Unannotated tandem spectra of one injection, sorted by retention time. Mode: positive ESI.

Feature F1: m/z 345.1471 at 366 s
288.8225 999
136.0611 950
310.8723 758
209.0428 475
283.9381 467
251.8793 403
345.1502 396
228.8242 231
288.8535 214
332.8685 125

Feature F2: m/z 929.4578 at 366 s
137.0615 999
429.8195 550
885.5840 285
393.3796 268
708.5570 235
904.1909 235
915.5410 196
897.8863 177
140.0597 177
710.1320 171

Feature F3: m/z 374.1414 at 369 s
188.8550 999
86.0943 684
286.8313 589
283.8138 453
139.9259 427
322.2677 418
338.8325 319
84.9575 299
149.0665 263
285.0931 237

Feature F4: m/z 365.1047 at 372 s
135.0531 999
136.0633 648
198.9390 502
305.7644 420
126.0599 409
306.8281 166
285.8044 136
169.0558 114
305.3360 62
272.8466 62

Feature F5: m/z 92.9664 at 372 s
60.9870 999
63.2169 248
61.0112 106

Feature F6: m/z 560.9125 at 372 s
136.0614 999
270.7992 959
169.8291 757
401.9879 503
178.0725 441
484.2054 413
514.7428 393
429.8748 300
444.7198 265
330.8647 263

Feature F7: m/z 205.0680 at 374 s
109.0628 999
84.9601 864
109.0747 748
166.9563 665
87.9105 581
90.9042 527
92.0548 196
86.0484 147
168.0530 105
85.0084 55

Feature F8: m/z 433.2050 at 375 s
255.0970 999
347.7186 867
330.7958 819
338.8324 783
433.2067 733
341.7212 673
399.7382 628
387.6979 537
400.0228 427
352.7951 365

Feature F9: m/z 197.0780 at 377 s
70.9412 999
79.9451 692
154.0940 649
138.9651 619
81.9501 547
157.9617 470
155.0820 450
100.0480 355
92.9993 306
127.9351 227

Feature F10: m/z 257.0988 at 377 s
183.9813 999
70.0639 501
127.8636 428
199.1940 202
179.9766 172
147.1846 126
184.0230 104
239.7664 75
193.9071 61
116.9602 54

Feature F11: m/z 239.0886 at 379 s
84.9600 999
222.0392 832
222.9227 659
221.0588 608
156.0098 575
220.9062 461
136.0025 385
93.9741 367
206.0791 316
167.1821 122

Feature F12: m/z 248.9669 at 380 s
136.0633 999
199.9325 359
206.9763 269
230.9532 203
135.0255 189
210.9211 149
182.9297 148
154.1851 123
69.9955 117
209.9570 70

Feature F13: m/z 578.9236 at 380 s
488.2043 999
177.0661 953
560.9065 930
187.0619 468
335.8515 367
136.0592 342
513.2126 252
419.6598 211
485.5912 207
502.2142 200

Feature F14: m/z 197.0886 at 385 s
154.0995 999
138.9639 740
92.9656 677
112.9576 618
128.0819 476
113.9617 422
85.9455 394
77.0378 346
90.9473 301
95.9723 287

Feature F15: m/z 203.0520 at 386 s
120.9506 999
109.0632 894
188.1627 677
143.9947 521
87.9084 427
101.0930 355
123.9685 320
108.9007 105
82.0105 54
109.1132 44

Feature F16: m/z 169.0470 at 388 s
122.9683 999
120.9531 635
71.9284 539
98.9450 338
104.9615 259
129.9336 240
81.9505 171
97.0649 122
82.0760 79
105.0834 77

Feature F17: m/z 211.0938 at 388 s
84.9590 999
182.0837 659
138.9627 584
174.9612 422
97.9673 402
80.0501 365
140.9579 318
97.9894 305
174.8797 255
193.8624 185

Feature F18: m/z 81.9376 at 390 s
62.4817 999
81.9366 482

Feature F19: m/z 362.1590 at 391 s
283.1083 999
136.0587 846
262.1267 741
251.2781 583
302.8669 458
247.1284 432
346.7872 377
294.7983 315
197.9259 278
326.8434 255

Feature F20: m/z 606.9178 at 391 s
248.0661 999
136.0581 883
554.6594 863
151.0273 747
499.7943 524
475.8834 497
527.3510 471
573.9147 360
591.9352 306
478.7878 203

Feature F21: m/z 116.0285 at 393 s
60.9862 999
94.9343 415
66.0437 390
90.9039 390
70.9578 270
86.0979 208
61.0278 58

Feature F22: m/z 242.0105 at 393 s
156.9933 999
138.9823 680
68.0581 482
134.0436 398
200.9823 261
92.9651 172
98.0236 169
74.9276 147
226.9222 135
184.9752 114

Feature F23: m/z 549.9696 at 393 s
136.0623 999
396.8991 233
492.4186 231
232.0823 180
474.1768 174
422.0991 171
461.3581 163
439.7502 162
430.7074 142
379.9033 125

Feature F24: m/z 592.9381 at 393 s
136.0620 999
575.5551 914
416.3063 903
562.2973 416
232.0771 377
558.0612 262
516.8448 256
421.8737 255
542.8856 249
534.5690 192

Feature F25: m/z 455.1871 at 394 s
359.3250 999
305.3346 726
315.2678 567
288.9243 550
455.1880 539
318.7902 466
373.7133 411
436.8776 283
250.2132 187
342.8561 147

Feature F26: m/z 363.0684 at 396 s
254.8489 999
203.0560 717
345.7714 649
363.0662 532
162.8308 456
283.1165 430
306.2569 314
349.1117 284
142.9361 244
283.8081 168

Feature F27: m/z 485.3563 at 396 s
184.1691 999
136.0599 703
403.3222 617
301.3680 376
97.0252 369
364.8185 291
485.3542 242
430.7630 172
72.0877 90
403.3651 88

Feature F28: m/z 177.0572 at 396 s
120.9532 999
115.9744 377
96.9375 335
130.9230 234
138.9634 201
149.0211 200
118.9214 180
121.0260 157
93.9716 151
137.9383 150

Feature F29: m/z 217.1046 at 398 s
217.1040 999
109.9820 622
114.9468 417
136.9312 398
83.0464 398
92.9663 355
178.9075 342
180.9203 261
160.0930 225
84.0807 205

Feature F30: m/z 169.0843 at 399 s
98.0592 999
88.9532 990
72.9357 915
122.9549 901
89.9379 696
120.9526 600
129.9516 569
88.9069 470
100.9675 314
99.9424 220

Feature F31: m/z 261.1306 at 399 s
113.9059 999
172.9325 952
60.0457 712
162.8886 610
84.9576 583
219.9194 559
220.8706 522
180.8660 361
219.9590 74
172.9899 49

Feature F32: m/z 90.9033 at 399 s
72.4868 999
71.0688 288
72.5196 64
72.5366 56

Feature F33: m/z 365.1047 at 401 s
136.0608 999
365.1027 703
300.7887 590
124.8855 337
93.9747 327
155.0186 272
253.0581 128
311.8926 121
306.8703 95
311.3251 93

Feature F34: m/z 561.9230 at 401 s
137.0634 999
136.0589 607
248.0732 409
420.7791 358
482.7844 301
100.1254 230
486.8685 185
528.7322 181
248.0957 149
336.9297 88

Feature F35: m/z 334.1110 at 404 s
152.0557 999
154.0846 665
252.8163 552
136.0616 495
277.7628 266
298.8877 214
189.1616 174
233.2973 170
189.1879 132
279.2782 130

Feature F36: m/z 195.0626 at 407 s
138.9657 999
82.0146 780
92.9672 644
113.9415 574
108.9756 304
89.0572 300
155.0854 286
105.9556 256
153.0632 203
85.9452 107

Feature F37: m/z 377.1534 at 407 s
157.0470 999
209.8931 797
129.0526 590
112.0485 511
347.1396 347
300.8306 286
319.7832 276
359.8819 265
359.1837 149
69.0320 147

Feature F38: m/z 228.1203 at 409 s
118.9262 999
198.9280 528
94.0652 526
91.9307 352
112.9001 334
187.0694 188
135.0068 135
84.9571 130
198.9934 32

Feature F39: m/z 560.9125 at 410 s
152.0559 999
136.0599 978
460.2004 742
560.9107 553
82.9435 498
183.2355 320
455.7452 316
392.7135 274
496.2218 230
312.8298 168

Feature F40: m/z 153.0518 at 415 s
70.9798 999
68.9425 440
67.9343 426
85.9453 406
104.9596 273
68.0154 207
110.0700 182
72.9358 97
86.0048 72
84.0680 71

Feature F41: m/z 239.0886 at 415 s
192.9725 999
179.9230 881
119.8754 824
85.0987 701
219.9615 515
172.8751 423
118.9223 372
173.2136 93
179.9728 47
193.0295 46

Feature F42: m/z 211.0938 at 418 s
92.9666 999
138.9633 814
101.9385 429
76.0405 408
136.0626 408
124.9716 226
121.8763 204
144.1029 142
100.8549 80
140.9546 61

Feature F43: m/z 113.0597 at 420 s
72.9368 999
67.9347 510
70.0640 152
67.9593 51
72.9736 33
67.9714 33

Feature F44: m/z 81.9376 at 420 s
72.9356 999
72.9613 100

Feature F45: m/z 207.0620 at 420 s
149.9059 999
165.9132 681
70.0645 620
125.0289 597
129.9300 441
169.0140 326
151.9327 53
125.0657 47
149.9750 42
155.1809 32

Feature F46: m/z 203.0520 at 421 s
102.0903 999
84.9580 286
120.9494 261
84.0436 240
123.8728 223
149.8081 69
165.1233 55
102.1329 52

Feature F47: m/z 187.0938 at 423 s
101.9655 999
100.9238 996
98.9708 812
100.9563 788
97.9661 694
62.9269 478
60.9384 431
153.0590 334
62.0463 124
108.9576 117

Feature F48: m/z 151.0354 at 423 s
68.9824 999
70.9811 343
90.9044 302
66.0184 299
68.9347 239
104.9558 168
122.9676 120
60.9846 92
123.0109 72
106.9342 40

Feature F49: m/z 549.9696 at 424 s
136.0622 999
425.0042 253
531.9633 201
456.8269 169
385.1059 136
459.9354 87
451.9880 86
463.5067 71
299.3113 64
340.8047 58

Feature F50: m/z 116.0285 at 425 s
75.0016 999
86.0169 376
74.9287 374
90.9003 158
70.0639 144
75.0331 67
90.9706 47
74.9528 43

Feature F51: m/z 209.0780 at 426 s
169.0176 999
84.9598 719
125.0274 395
194.0789 306
68.9406 270
81.0003 206
97.0926 101
195.0956 77
169.0632 69
125.0567 65

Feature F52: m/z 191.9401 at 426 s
77.0365 999
107.9577 941
122.9658 814
81.0189 789
134.8941 642
175.0818 533
111.9360 424
60.9577 322
131.8945 254
175.9073 107

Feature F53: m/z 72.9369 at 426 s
72.9361 999

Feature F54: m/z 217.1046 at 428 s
67.0257 999
136.7063 268
126.3362 257
94.2280 251
85.1776 164
83.0475 102
108.5930 47

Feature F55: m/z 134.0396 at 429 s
103.0046 999
75.0012 899
78.9967 805
94.0395 787
93.0129 539
60.9851 508
75.0197 173
64.9256 129
94.0826 58
75.0382 47

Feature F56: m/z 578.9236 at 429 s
136.0630 999
164.0577 292
386.9271 189
403.0674 188
166.1041 182
488.7170 151
81.0980 121
113.1166 118
417.0036 107
249.1170 86

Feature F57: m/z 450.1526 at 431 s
136.0604 999
314.9587 761
338.7847 758
174.9593 688
339.8357 460
220.0627 395
76.0198 381
386.8593 274
368.6739 268
240.8246 267

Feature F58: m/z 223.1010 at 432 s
141.0004 999
141.9327 862
149.0218 847
137.9620 737
121.0759 539
164.9020 536
138.9611 498
96.9360 490
138.9846 455
144.8608 372

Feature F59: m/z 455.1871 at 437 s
455.1852 999
136.0589 628
396.8005 608
152.0548 571
207.8527 516
98.0585 458
151.0455 347
126.9801 281
390.7724 258
287.7336 226

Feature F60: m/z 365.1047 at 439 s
136.0606 999
209.0933 535
334.0904 521
204.0556 519
296.8200 492
131.9262 460
194.0008 290
291.8096 253
303.1427 193
321.8345 75

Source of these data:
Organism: Homo sapiens
Instrument: 6540 Q-TOF LC/MS
Sample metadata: material: MAIT cells (CD161+ TCR Va7.2+), intracellular extract; treatment: IL-12/IL-18 plus anti-CD3/CD28; time: 16 h
Project: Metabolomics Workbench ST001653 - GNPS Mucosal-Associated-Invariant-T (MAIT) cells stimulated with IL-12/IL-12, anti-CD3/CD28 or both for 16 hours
